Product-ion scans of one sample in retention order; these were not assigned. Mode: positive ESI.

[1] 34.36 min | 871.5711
strong (>30%): 840.779 805.482 644.740 607.080 594.269 537.499 522.128 472.416 446.339 418.470 335.012 302.345 284.067 279.250 258.259 249.871
medium (5-30%): 685.723 649.398 636.044 631.498 235.130

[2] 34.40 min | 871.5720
strong (>30%): 866.419 806.145 775.987 644.737 594.278 347.281 328.951 284.067 274.790 274.269 258.273 258.259 258.202 251.854
medium (5-30%): 430.130

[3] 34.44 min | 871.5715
strong (>30%): 844.510 805.463 769.650 713.748 693.063 644.751 617.096 493.482 472.459 439.432 418.510 373.301 335.040 284.066 274.263 258.239
medium (5-30%): 634.168

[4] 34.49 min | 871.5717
strong (>30%): 749.387 748.674 746.262 723.099 708.919 694.648 644.762 626.734 593.319 537.557 472.463 418.515 389.000 357.675 337.136 335.041 328.962 302.376 286.076 284.067 251.860 249.899

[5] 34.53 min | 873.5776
strong (>30%): 873.578
medium (5-30%): 866.661 840.785 830.734 703.302 644.741 644.512 595.927 537.506 502.085 472.423 469.437 419.257 373.272 336.795 284.067 265.054 258.241 251.851
weak (<5%): 715.649 423.186 263.086

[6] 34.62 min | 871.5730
strong (>30%): 840.815 694.792 644.756 472.439 418.493 373.283 284.066 258.305 258.209 258.141
medium (5-30%): 867.370 573.249 561.274 472.376 465.400 463.807 453.727 337.716 303.061 302.358 258.278 249.883

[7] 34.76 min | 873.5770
strong (>30%): 873.577
medium (5-30%): 780.297 752.613 644.712 617.066 527.674 472.449 418.498 373.292 328.932 284.066 274.257 273.971 258.279
weak (<5%): 845.040 796.800 788.828 285.994 251.784 247.067

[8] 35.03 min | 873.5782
strong (>30%): 873.577
medium (5-30%): 644.634 472.469 373.306 284.066
weak (<5%): 839.937 828.725 822.122 815.177 812.018 810.195 715.683 534.255 519.385 504.939 496.109 406.321 304.159 297.802 258.178 251.807 249.288

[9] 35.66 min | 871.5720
strong (>30%): 805.492 715.684 644.661 472.470 284.066 258.214
medium (5-30%): 858.198 605.208 594.967 592.346 592.107 538.763 403.924 386.996 385.912 314.049 258.305 258.125

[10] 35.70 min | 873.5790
strong (>30%): 873.578
medium (5-30%): 840.832 805.511 644.639 629.346 284.067 258.199
weak (<5%): 861.996 852.166 819.174 807.307 794.211 526.962 472.450 393.238 373.295 353.425 336.856 251.232

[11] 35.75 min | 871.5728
strong (>30%): 819.198 805.502 793.705 644.636 537.577 516.209 472.474 447.662 351.151 298.070 293.798 284.066 258.294 258.266 258.217 258.192 249.113
medium (5-30%): 798.623 594.581 398.352 389.303 361.076

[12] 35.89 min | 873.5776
strong (>30%): 873.577
medium (5-30%): 870.085 840.833 839.923 805.661 805.523 749.715 644.689 617.103 531.516 487.485 389.656 328.922 284.847 284.067 258.221 258.154 258.134 251.830
weak (<5%): 735.445 594.279 472.462

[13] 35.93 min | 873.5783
strong (>30%): 873.577
medium (5-30%): 805.506 788.837 750.099 644.688 622.722 537.516 492.224 472.437 418.483 329.297 284.066 258.274 258.234
weak (<5%): 856.906 752.789 700.950 642.597 457.280 453.728 431.299 426.028

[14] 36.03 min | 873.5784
strong (>30%): 873.577
medium (5-30%): 472.449 284.067 258.243
weak (<5%): 858.749 846.984 754.555 617.075 595.280 572.907 570.903 521.417 485.871 427.820 393.295 335.031 330.738 302.366 258.197 258.162 258.009 249.890

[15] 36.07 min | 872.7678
strong (>30%): 805.526 715.695 644.616 284.066 251.796 249.901
medium (5-30%): 840.803 802.408 750.885 750.844 727.084 694.004 666.661 649.926 498.577 490.097 442.220 349.194 335.046 315.168 258.319 258.210

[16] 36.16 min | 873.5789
strong (>30%): 873.577
medium (5-30%): 853.879 853.787 839.884 824.739 816.408 814.194 764.748 750.907 687.362 642.109 629.534 472.437 418.491 376.071 328.910 284.067 258.309 258.199 258.135 251.823 246.136

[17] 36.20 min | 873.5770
strong (>30%): 873.577
medium (5-30%): 840.831 816.422 805.528 644.695 634.764 553.459 537.561 373.308 347.137 284.067 274.267 258.253 251.834
weak (<5%): 840.400 580.744 377.770 362.912 343.111 287.925 276.794 272.050

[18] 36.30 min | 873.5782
strong (>30%): 873.578
medium (5-30%): 839.947 793.871 655.179 644.663 595.282 527.024 476.869 472.474 373.309 337.276 308.757 284.067 258.280 258.226 258.202 258.131 251.825
weak (<5%): 599.822 545.402 537.561 274.308

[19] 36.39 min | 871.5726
strong (>30%): 840.808 721.737 720.627 702.665 644.669 589.549 575.928 472.455 373.001 328.910 284.067 258.265 258.086 244.932
medium (5-30%): 849.746 769.123 757.082 606.990 455.060 316.723 254.800 239.944

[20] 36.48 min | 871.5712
strong (>30%): 855.119 840.768 796.942 788.846 722.853 715.712 644.647 561.933 551.818 538.729 537.581 490.587 487.847 472.478 447.673 373.317 328.901 284.066 274.275 258.305
medium (5-30%): 282.187

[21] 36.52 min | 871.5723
strong (>30%): 819.211 805.547 644.698 284.066 258.260 258.178
medium (5-30%): 842.544 839.958 750.709 715.092 373.310 318.215 309.973 293.324 274.270 251.727

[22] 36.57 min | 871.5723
strong (>30%): 853.408 839.933 656.025 644.686 623.983 595.283 537.561 498.049 468.656 418.510 373.304 284.066 258.269 249.898
medium (5-30%): 750.938 602.428 472.466 410.919 385.884 385.117 317.873 265.915

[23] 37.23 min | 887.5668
strong (>30%): 887.565
medium (5-30%): 870.871 841.230 805.543 680.812 644.677 599.183 541.773 510.616 472.468 389.481 387.382 381.714 373.308 357.183 331.015 328.923 284.066 274.267 258.197 251.832 249.900

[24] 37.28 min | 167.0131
strong (>30%): 143.997 125.986 84.960
medium (5-30%): 167.012 164.020 149.998 125.139 98.917 61.942
weak (<5%): 102.895 88.877

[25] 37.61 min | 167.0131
strong (>30%): 143.997 125.986 84.960
medium (5-30%): 167.014 153.861 80.047 74.052
weak (<5%): 145.031 111.978 68.058 66.928 66.016

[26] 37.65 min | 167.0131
strong (>30%): 143.997 125.986 84.960
medium (5-30%): 152.983 139.038 125.856 121.151 110.126 94.120 87.924 85.952 61.005 55.027
weak (<5%): 139.034 109.042 67.881

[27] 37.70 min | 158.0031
strong (>30%): 158.003
medium (5-30%): 130.008 125.003 106.992 97.008 78.997
weak (<5%): 152.029 150.921 138.865 126.024 125.866 120.024 105.951 99.021 96.893 94.928 89.078 73.886

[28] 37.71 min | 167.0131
strong (>30%): 143.997 125.986 84.960
medium (5-30%): 156.136 154.807 143.822 128.171 126.078 125.862 113.139 113.125 92.859 90.944 79.877 70.096 67.920 64.988
weak (<5%): 51.011

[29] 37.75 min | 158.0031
strong (>30%): 158.003
medium (5-30%): 130.008 125.003 106.992 97.008 78.997
weak (<5%): 144.164 117.849 108.967 101.045 88.056 85.033 74.021 72.079 71.016 56.907 53.035

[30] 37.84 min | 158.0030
strong (>30%): 158.003
medium (5-30%): 130.008 125.003 106.992 97.008 78.997
weak (<5%): 126.988 111.892 110.927 88.892 84.048 79.931 77.958 63.928

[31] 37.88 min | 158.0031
strong (>30%): 158.003
medium (5-30%): 130.008 125.003 106.992 97.008 78.997
weak (<5%): 153.009 148.018 143.825 111.088 98.071 86.013 73.020

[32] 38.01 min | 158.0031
strong (>30%): 158.003 106.992
medium (5-30%): 130.008 125.003 97.008 78.997
weak (<5%): 146.868 146.160 97.968 72.918 72.078 67.924 54.967 54.056

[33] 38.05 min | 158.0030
strong (>30%): 158.003 106.992
medium (5-30%): 130.008 125.003 97.008 78.997
weak (<5%): 151.081 126.079 125.859 102.070 96.115 71.055 70.961 58.892

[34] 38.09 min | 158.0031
strong (>30%): 158.003
medium (5-30%): 130.008 125.003 106.992 97.008 78.997
weak (<5%): 145.922 126.060 125.863 118.119 99.018 80.923 70.010 68.944 63.889 61.986 55.894 55.043

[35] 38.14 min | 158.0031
strong (>30%): 158.003
medium (5-30%): 130.008 125.003 106.992 97.008 78.997
weak (<5%): 156.109 154.041 153.883 145.148 120.024 92.996 91.023 70.909 69.994 56.922

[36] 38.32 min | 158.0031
strong (>30%): 158.003
medium (5-30%): 130.008 125.003 106.992 97.008 78.997
weak (<5%): 148.019 133.968 125.859 120.023 111.068 76.887 71.017

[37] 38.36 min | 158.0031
strong (>30%): 158.003
medium (5-30%): 130.008 125.003 106.992 97.008 78.997
weak (<5%): 150.958 148.972 124.097 120.024 116.152 110.866 91.984 78.963 65.998 54.999

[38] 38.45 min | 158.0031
strong (>30%): 158.003
medium (5-30%): 130.008 125.003 106.992 97.008 78.997
weak (<5%): 155.880 143.820 121.915 120.023 104.127 92.053 72.996 53.964

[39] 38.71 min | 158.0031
strong (>30%): 158.003
medium (5-30%): 125.003 106.992 97.008 78.997
weak (<5%): 153.011 130.008

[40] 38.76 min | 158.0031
strong (>30%): 158.003
medium (5-30%): 125.003 106.992 97.008 78.997
weak (<5%): 148.019 137.949 126.023 107.968 103.937 103.124 61.002

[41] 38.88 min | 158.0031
strong (>30%): 158.003
medium (5-30%): 130.008 125.003 106.992 97.008 78.997
weak (<5%): 129.987 86.035 66.051 62.048 56.906 56.898 53.077

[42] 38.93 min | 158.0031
strong (>30%): 158.003
medium (5-30%): 125.003 106.992 97.008 78.997
weak (<5%): 148.971 130.008 129.876 126.147 91.948 77.912 59.069

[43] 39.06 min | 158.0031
strong (>30%): 158.003
medium (5-30%): 130.008 125.003 106.992 97.008 78.997
weak (<5%): 148.018 145.177 125.912 121.943 113.887 112.907 108.961 106.030 103.025 84.931 79.892 51.980

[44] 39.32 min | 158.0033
strong (>30%): 158.003
medium (5-30%): 125.003 106.992 97.007 78.997
weak (<5%): 123.930 111.086 105.066 76.077 70.102 69.895 67.919

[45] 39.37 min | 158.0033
strong (>30%): 158.003
medium (5-30%): 130.008 125.003 106.992 97.008 78.997
weak (<5%): 139.047 136.021 118.119 93.984 79.083 64.894

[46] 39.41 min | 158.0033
strong (>30%): 158.003
medium (5-30%): 125.003 106.992 97.008 78.997
weak (<5%): 145.159 143.816 143.027 130.008 121.867 113.866 105.904 103.889 93.119 91.020 80.963 61.906 57.932 55.014 54.951

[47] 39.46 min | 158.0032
strong (>30%): 158.003
medium (5-30%): 125.002 106.992 97.008 78.997
weak (<5%): 155.883 130.077 125.856 113.975 74.045

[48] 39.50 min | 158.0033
strong (>30%): 158.003
medium (5-30%): 125.003 106.992 97.008 78.997
weak (<5%): 139.938 134.944 72.023 58.892 52.959

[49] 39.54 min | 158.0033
strong (>30%): 158.003
medium (5-30%): 125.003 106.992 97.008 78.997
weak (<5%): 143.977 130.008 125.945 125.855 88.059 74.062 73.039 54.083

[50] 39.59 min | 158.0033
strong (>30%): 158.003
medium (5-30%): 125.003 106.992 97.008 78.997
weak (<5%): 148.927 101.012 99.010 92.086 86.913 85.957 79.919 62.080

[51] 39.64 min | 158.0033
strong (>30%): 158.003
medium (5-30%): 125.003 106.992 97.008
weak (<5%): 146.053 132.074 128.026 125.848 91.873 91.018

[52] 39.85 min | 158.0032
strong (>30%): 158.003
medium (5-30%): 125.003 106.992 97.008 78.997
weak (<5%): 84.947 78.992 73.935 73.034 67.947 62.048 61.996

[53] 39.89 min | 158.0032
strong (>30%): 158.003
medium (5-30%): 125.002 106.992 97.008
weak (<5%): 147.048 133.993 133.071 126.143 109.906 95.947 78.997 57.892

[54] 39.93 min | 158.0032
strong (>30%): 158.003
medium (5-30%): 125.003 106.992 97.008 78.997
weak (<5%): 143.815 108.988 104.849 81.029 72.881 69.914 69.087 62.062

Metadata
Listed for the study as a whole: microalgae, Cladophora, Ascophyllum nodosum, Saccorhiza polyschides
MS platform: LTQ Orbitrap
Extract: ethyl acetate
Strain: CCAP 7-1B
Material: microalgal culture extract
Study: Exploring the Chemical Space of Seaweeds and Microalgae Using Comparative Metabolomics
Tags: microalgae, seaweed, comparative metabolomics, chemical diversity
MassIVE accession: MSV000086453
